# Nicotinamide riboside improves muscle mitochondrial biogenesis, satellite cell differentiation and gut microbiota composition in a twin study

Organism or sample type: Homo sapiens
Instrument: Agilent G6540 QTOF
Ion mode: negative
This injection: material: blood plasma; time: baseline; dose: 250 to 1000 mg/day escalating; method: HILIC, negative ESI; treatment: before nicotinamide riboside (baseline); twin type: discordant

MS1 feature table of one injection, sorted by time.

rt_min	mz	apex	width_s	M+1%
10.88	540.997	1.5e3	12	-
10.88	580.993	1.4e3	20	-
10.88	530.995	1.4e3	3	-
10.88	428.995	1.2e3	12	-
10.89	476.986	1.2e3	4	-
10.89	362.988	1.1e3	12	-
10.89	534.997	1.0e3	8	-
10.90	356.990	1.7e3	9	-
10.90	226.993	1.4e3	4	-
10.90	546.998	1.3e3	15	-
10.90	252.989	1.1e3	16	-
10.90	677.001	1.0e3	14	-
10.91	340.994	1.5e3	6	-
10.91	466.994	1.4e3	15	-
10.91	811.007	1.1e3	9	-
10.91	292.991	1.1e3	7	-
10.92	626.998	1.5e3	9	-
10.93	602.997	1.4e3	7	-
10.93	560.996	1.4e3	15	-
10.93	418.989	1.3e3	9	-
10.93	675.007	1.2e3	5	-
10.93	366.993	1.2e3	13	-
10.93	741.006	1.0e3	15	-
10.94	338.992	1.6e3	26	-
10.94	334.990	1.2e3	16	-
10.94	713.004	1.2e3	19	-
10.94	763.003	1.2e3	9	-
10.94	462.998	1.0e3	6	-
10.95	414.998	1.7e3	18	-
10.95	526.992	1.5e3	15	-
10.95	630.996	1.3e3	17	-
10.95	883.002	1.1e3	12	-
10.95	246.982	1.0e3	4	-
10.96	312.991	1.5e3	10	-
10.96	678.999	1.3e3	16	-
10.96	352.993	1.3e3	6	-
10.96	579.000	1.3e3	33	-
10.96	781.000	1.2e3	15	-
10.96	647.005	1.2e3	5	-
10.96	657.000	1.2e3	10	-
10.97	494.991	1.5e3	16	-
10.97	398.997	1.2e3	12	-
10.97	320.993	1.2e3	6	-
10.97	641.003	1.2e3	4	-
10.97	364.997	1.2e3	10	-
10.97	168.990	1.0e3	16	-
10.98	490.996	1.5e3	18	-
10.98	256.988	1.4e3	9	-
10.98	897.006	1.1e3	16	-
10.98	809.002	1.0e3	7	-
10.99	354.994	1.7e3	18	-
10.99	913.001	1.3e3	18	-
11.00	259.000	1.7e3	11	-
11.00	362.992	1.6e3	20	-
11.00	364.992	1.3e3	9	-
11.00	560.990	1.3e3	7	-
11.00	703.002	1.3e3	19	-
11.01	594.991	1.7e3	10	-
11.01	412.992	1.5e3	12	-
11.01	849.004	1.3e3	37	-
11.01	704.996	1.3e3	14	-
11.01	710.999	1.2e3	20	-
11.01	272.992	1.1e3	8	-
11.02	628.997	1.6e3	13	-
11.02	746.998	1.5e3	15	-
11.02	330.994	1.4e3	7	-
11.02	735.000	1.2e3	6	-
11.03	488.993	1.7e3	15	-
11.03	290.995	1.3e3	9	-
11.03	634.998	1.3e3	17	-
11.03	619.001	1.2e3	20	-
11.03	907.004	1.2e3	81	-
11.03	999.001	1.1e3	14	-
11.04	298.995	1.6e3	19	-
11.04	464.994	1.6e3	17	-
11.04	378.997	1.4e3	10	-
11.04	380.995	1.4e3	12	-
11.04	282.998	1.4e3	9	-
11.04	733.005	1.3e3	20	-
11.04	660.996	1.3e3	20	-
11.04	709.005	1.3e3	9	-
11.04	622.990	1.3e3	4	-
11.05	652.997	1.7e3	89	-
11.05	520.994	1.3e3	41	-
11.05	689.000	1.3e3	16	-
11.05	787.002	1.2e3	24	-
11.06	558.996	1.6e3	36	-
11.06	694.998	1.6e3	19	-
11.06	749.001	1.3e3	13	-
11.07	398.994	1.7e3	17	-
11.07	737.000	1.6e3	39	-
11.07	272.998	1.6e3	13	-
11.07	879.003	1.4e3	71	-
11.07	755.005	1.3e3	2	-
11.07	360.990	1.3e3	6	-
11.07	704.999	1.3e3	5	-
11.07	823.001	1.2e3	21	-
11.07	793.004	1.1e3	21	-
11.07	993.004	1.0e3	24	-
11.08	296.993	1.7e3	7	-
11.08	250.994	1.6e3	28	-
11.08	690.999	1.6e3	45	-
11.08	731.001	1.5e3	10	-
11.08	672.998	1.5e3	32	-
11.08	574.994	1.3e3	20	-
11.08	274.988	1.3e3	4	-
11.09	763.003	1.7e3	40	-
11.09	747.004	1.6e3	3	-
11.09	809.010	1.2e3	4	-
11.09	380.989	1.1e3	5	-
11.10	402.995	1.7e3	28	-
11.10	588.994	1.6e3	23	-
11.10	256.991	1.6e3	17	-
11.10	656.993	1.2e3	7	-
11.11	703.004	1.7e3	9	-
11.11	336.991	1.7e3	27	-
11.11	524.996	1.6e3	24	-
11.11	715.001	1.4e3	26	-
11.11	732.998	1.3e3	5	-
11.11	352.992	1.2e3	7	-
11.12	430.996	1.7e3	15	-
11.12	697.001	1.6e3	21	-
11.12	556.996	1.6e3	32	-
11.12	398.999	1.6e3	6	-
11.12	328.990	1.5e3	6	-
11.12	881.005	1.3e3	28	-
11.12	252.985	1.2e3	8	-
11.12	968.008	1.1e3	68	-
11.13	508.993	1.6e3	23	-
11.13	769.001	1.5e3	62	-
11.13	254.991	1.2e3	15	-
11.14	569.000	1.7e3	6	-
11.14	334.992	1.7e3	12	-
11.14	410.991	1.7e3	34	-
11.14	256.987	1.7e3	6	-
11.14	316.994	1.5e3	7	-
11.14	620.996	1.4e3	33	-
11.14	772.999	1.4e3	26	-
11.14	837.003	1.3e3	26	-
11.14	775.001	1.2e3	20	-
11.14	891.004	1.2e3	78	-
11.14	310.993	1.2e3	9	-
11.14	875.002	1.2e3	14	-
11.14	917.004	1.2e3	29	-
11.14	877.002	1.1e3	26	-
11.14	957.003	1.1e3	4	-
11.15	236.978	1.5e3	6	-
11.15	725.001	1.4e3	18	-
11.15	708.997	1.3e3	18	-
11.15	260.996	1.1e3	13	-
11.16	442.993	1.6e3	33	-
11.16	566.993	1.5e3	7	-
11.16	805.000	1.3e3	18	-
11.16	985.002	1.1e3	9	-
11.19	542.995	1.8e3	34	-
11.19	284.994	1.4e3	27	-
11.19	304.993	1.4e3	9	-
11.20	614.997	1.7e3	26	-
11.20	224.998	1.4e3	6	-
11.20	803.001	1.3e3	29	-
11.20	266.990	1.2e3	7	-
11.20	923.007	1.1e3	40	-
11.21	544.990	1.7e3	26	-
11.21	486.992	1.7e3	14	-
11.21	695.000	1.6e3	15	-
11.21	262.994	1.6e3	29	-
11.21	735.001	1.6e3	21	-
11.21	659.003	1.5e3	6	-
11.21	259.000	1.4e3	4	-
11.21	222.999	1.3e3	10	-
11.21	210.998	1.1e3	26	-
11.22	792.999	1.5e3	9	-
11.22	312.991	1.5e3	17	-
11.22	845.002	1.5e3	39	-
11.22	748.998	1.4e3	14	-
11.22	884.998	1.2e3	5	-
11.22	901.003	1.2e3	23	-
11.22	896.999	1.1e3	20	-
11.23	727.001	1.6e3	47	-
11.23	290.994	1.5e3	6	-
11.23	238.995	1.4e3	18	-
11.23	757.001	1.4e3	23	-
11.23	1003.007	1.0e3	36	-
11.24	704.997	1.7e3	6	-
11.24	320.997	1.6e3	12	-
11.24	707.002	1.5e3	94	-
11.24	797.002	1.4e3	24	-
11.25	302.990	1.7e3	27	-
11.25	698.999	1.6e3	34	-
11.25	807.003	1.5e3	54	-
11.25	242.989	1.5e3	16	-
11.25	933.004	1.3e3	50	-
11.25	905.005	1.2e3	41	-
11.25	252.989	1.1e3	5	-
11.26	765.000	1.5e3	33	-
11.26	364.994	1.5e3	11	-
11.26	266.993	1.2e3	11	-
11.27	646.999	1.7e3	60	-
11.27	293.176	1.2e3	45	-
11.28	644.996	1.7e3	47	-
11.28	336.989	1.6e3	17	-
11.28	370.991	1.5e3	4	-
11.28	709.004	1.5e3	20	-
11.28	893.005	1.3e3	96	-
11.28	794.996	1.2e3	5	-
11.28	282.998	1.1e3	5	-
11.29	562.995	1.6e3	15	-
11.29	298.994	1.6e3	30	-
11.29	689.000	1.5e3	16	-
11.29	246.992	1.4e3	9	-
11.29	272.995	1.3e3	9	-
11.29	955.005	1.0e3	20	-
11.30	658.998	1.8e3	38	-
11.30	330.995	1.6e3	4	-
11.30	310.995	1.5e3	10	-
11.30	833.003	1.4e3	26	-
11.30	798.995	1.2e3	17	-
11.30	977.009	1.1e3	20	-
11.31	526.991	1.7e3	9	-
11.31	510.996	1.7e3	21	-
11.31	666.998	1.6e3	68	-
11.31	949.003	1.1e3	32	-
11.32	865.004	1.5e3	50	-
11.32	298.997	1.5e3	6	-
11.32	258.996	1.3e3	6	-
11.32	252.985	1.2e3	4	-
11.32	190.994	1.0e3	20	-
11.33	362.992	1.6e3	18	-
11.33	773.001	1.6e3	51	-
11.33	863.002	1.3e3	40	-
11.33	242.990	1.3e3	7	-
11.33	851.003	1.3e3	32	-
11.33	969.006	1.3e3	64	-
11.34	837.001	1.4e3	32	-
11.34	903.004	1.3e3	70	-
11.34	873.003	1.2e3	36	-
11.35	654.998	1.7e3	60	-
11.35	638.996	1.6e3	35	-
11.35	262.991	1.6e3	3	-
11.35	282.994	1.3e3	12	-
11.35	254.989	1.3e3	5	-
11.36	702.998	1.6e3	63	-
11.36	817.001	1.3e3	40	-
11.36	921.004	1.2e3	48	-
11.37	478.995	1.7e3	44	-
11.37	380.993	1.6e3	23	-
11.37	274.989	1.6e3	14	-
11.37	897.006	1.4e3	40	-
11.37	947.006	1.1e3	64	-
11.38	580.997	1.7e3	30	-
11.38	787.001	1.7e3	63	-
11.38	628.999	1.6e3	18	-
11.38	212.994	1.3e3	23	-
11.38	871.004	1.3e3	34	-
11.38	330.989	1.2e3	4	-
11.38	979.008	1.1e3	46	-
11.39	312.990	1.5e3	18	-
11.39	656.998	1.5e3	26	-
11.39	783.002	1.4e3	54	-
11.39	809.003	1.4e3	24	-
11.39	827.002	1.3e3	29	-
11.39	1015.008	1.1e3	48	-
11.40	290.993	1.4e3	14	-
11.41	364.988	1.6e3	7	-
11.41	741.001	1.4e3	44	-
11.41	1005.001	1.1e3	22	-
11.41	206.989	1.1e3	11	-
11.41	999.006	1.0e3	23	-
11.42	626.998	1.8e3	30	-
11.42	426.994	1.6e3	4	-
11.42	663.000	1.5e3	45	-
11.42	402.993	1.5e3	8	-
11.42	775.004	1.4e3	21	-
11.43	404.992	1.8e3	9	-
11.43	705.000	1.7e3	23	-
11.43	963.007	1.1e3	41	-
11.44	569.002	1.5e3	9	-
11.44	821.000	1.4e3	42	-
11.44	723.000	1.4e3	46	-
11.45	360.993	1.7e3	46	-
11.45	286.987	1.6e3	35	-
11.45	694.994	1.6e3	3	-
11.45	850.998	1.5e3	4	-
11.45	328.989	1.4e3	10	-
11.45	316.994	1.3e3	2	-
11.45	912.999	1.2e3	12	-
11.45	248.997	1.1e3	19	-
11.46	578.996	1.5e3	39	-
11.47	252.988	1.3e3	10	-
11.47	853.004	1.3e3	57	-
11.48	895.002	1.3e3	45	-
11.49	240.991	1.7e3	51	-
11.49	320.996	1.5e3	9	-
11.49	855.005	1.2e3	48	-
11.50	819.000	1.6e3	39	-
11.50	304.994	1.4e3	20	-
11.51	721.001	1.7e3	64	-
11.51	574.997	1.7e3	73	-
11.51	460.996	1.5e3	6	-
11.51	857.003	1.4e3	85	-
11.51	875.003	1.3e3	47	-
11.51	989.008	1.1e3	28	-
11.51	836.992	1.1e3	5	-
11.52	348.998	1.4e3	6	-
11.52	851.008	1.3e3	6	-
11.53	330.989	1.6e3	7	-
11.53	715.000	1.6e3	29	-
11.53	829.003	1.4e3	82	-
11.53	889.005	1.3e3	54	-
11.53	844.999	1.3e3	37	-
11.53	236.984	1.2e3	3	-
11.53	955.005	1.0e3	31	-
11.54	474.998	1.6e3	8	-
11.54	254.989	1.4e3	19	-
11.54	953.006	1.1e3	67	-
11.54	973.006	1.1e3	70	-
11.54	945.002	1.1e3	26	-
11.55	795.001	1.5e3	73	-
11.55	850.999	1.2e3	10	-
11.55	939.006	1.2e3	45	-
11.55	222.998	1.0e3	27	-
11.56	310.992	1.2e3	17	-
11.57	750.997	1.3e3	4	-
11.57	1057.009	1.1e3	30	-
11.57	238.994	1.1e3	6	-
11.58	236.981	1.7e3	6	-
11.58	247.000	1.4e3	7	-
11.58	943.006	1.1e3	59	-
11.59	624.998	1.7e3	46	-
11.59	612.999	1.7e3	57	-
11.59	286.990	1.6e3	5	-
11.59	302.987	1.5e3	6	-
11.59	765.008	1.4e3	19	-
11.59	909.007	1.3e3	41	-
11.59	281.003	1.1e3	3	-
11.59	212.995	1.1e3	8	-
11.59	971.004	1.1e3	48	-
11.60	548.992	1.8e3	6	-
11.60	592.997	1.7e3	69	47
11.60	330.995	1.2e3	2	-
11.61	589.000	1.7e3	5	-
11.61	242.990	1.5e3	21	-
11.62	818.997	1.1e3	6	-
11.62	987.002	1.0e3	5	-
11.63	579.003	1.8e3	4	-
11.63	586.994	1.5e3	8	-
11.63	288.996	1.3e3	13	-
11.63	993.005	1.1e3	35	-
11.64	246.994	1.6e3	18	-
11.64	330.988	1.4e3	8	-
11.64	1007.005	1.1e3	23	-
11.65	726.997	1.6e3	3	42
11.65	737.001	1.6e3	37	-
11.65	793.004	1.5e3	29	-
11.65	284.994	1.4e3	13	-
11.65	957.005	1.1e3	55	-
11.66	480.991	1.8e3	3	-
11.66	594.994	1.7e3	52	-
11.66	845.004	1.4e3	4	-
11.66	995.003	1.2e3	28	-
11.66	1035.003	1.2e3	50	-
11.66	997.007	1.1e3	24	-
11.66	176.998	1.1e3	49	-
11.67	570.996	1.7e3	64	-
11.67	670.999	1.6e3	59	-
11.68	606.997	1.7e3	84	-
11.68	815.002	1.4e3	61	-
11.68	204.991	1.3e3	10	-
11.68	774.993	1.1e3	10	-
11.69	791.002	1.6e3	89	-
11.69	286.986	1.3e3	6	-
11.69	819.006	1.3e3	13	-
11.69	809.001	1.2e3	24	-
11.69	937.006	1.2e3	87	-
11.69	876.996	1.2e3	5	-
11.70	629.001	1.5e3	13	-
11.70	779.003	1.5e3	54	-
11.70	278.990	1.4e3	54	-
11.70	927.006	1.2e3	81	-
11.73	380.996	1.7e3	10	-
11.73	256.990	1.5e3	5	-
11.73	792.994	1.4e3	6	-
11.73	260.996	1.3e3	15	-
11.73	981.006	1.1e3	23	-
11.75	444.989	1.7e3	17	-
11.75	803.002	1.5e3	70	-
11.75	783.007	1.4e3	9	-
11.75	778.999	1.3e3	13	-
11.75	821.009	1.2e3	12	-
11.75	931.002	1.2e3	20	-
11.75	298.991	1.1e3	6	-
11.75	971.009	1.1e3	29	-
11.75	859.012	1.0e3	6	-
11.76	216.992	1.3e3	37	-
11.76	849.001	1.3e3	26	-
11.77	765.001	1.5e3	58	-
11.77	280.986	1.5e3	10	-
11.77	717.008	1.4e3	6	-
11.77	913.004	1.4e3	51	-
11.77	806.999	1.3e3	15	-
